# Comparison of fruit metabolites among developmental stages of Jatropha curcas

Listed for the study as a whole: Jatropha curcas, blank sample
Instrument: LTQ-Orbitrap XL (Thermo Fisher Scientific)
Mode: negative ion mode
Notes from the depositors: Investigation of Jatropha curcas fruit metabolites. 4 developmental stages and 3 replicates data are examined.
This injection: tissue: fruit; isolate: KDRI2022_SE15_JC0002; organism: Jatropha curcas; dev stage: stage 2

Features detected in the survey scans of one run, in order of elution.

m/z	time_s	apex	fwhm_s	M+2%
971.087	1092	1.5e5	27	-
567.033	1092	1.4e5	13	-
930.258	1094	1.0e6	13	13
617.126	1094	5.8e5	13	32
672.319	1094	3.2e5	8	-
723.191	1094	3.1e5	10	-
387.165	1094	3.0e5	10	-
679.117	1094	1.4e5	8	-
581.118	1094	1.2e5	8	-
671.145	1094	1.0e5	12	-
562.041	1095	6.3e5	8	-
801.119	1095	4.3e5	12	48
339.108	1095	2.0e5	8	-
644.145	1095	1.7e5	15	-
491.118	1095	1.5e5	13	-
461.108	1095	1.5e5	13	-
553.035	1095	1.4e5	7	-
484.038	1095	1.4e5	15	-
649.137	1095	1.3e5	13	-
989.109	1095	1.1e5	10	-
926.243	1095	1.1e5	7	-
1159.292	1097	2.3e5	8	-
1113.125	1097	1.7e5	10	-
650.795	1097	1.4e5	8	-
581.124	1097	1.2e5	13	-
163.040	1100	9.5e5	5	-
325.092	1100	4.9e5	6	-
371.098	1100	4.0e5	6	-
441.160	1100	2.4e5	8	-
475.032	1100	2.3e5	27	-
1018.245	1100	2.2e5	8	-
566.025	1100	2.1e5	10	-
739.186	1100	1.9e5	6	-
907.249	1100	1.6e5	7	-
419.155	1100	1.6e5	10	-
1231.224	1100	1.4e5	11	-
1133.058	1100	1.3e5	8	-
785.196	1100	1.2e5	6	-
699.083	1100	1.1e5	15	-
421.171	1100	1.0e5	6	-
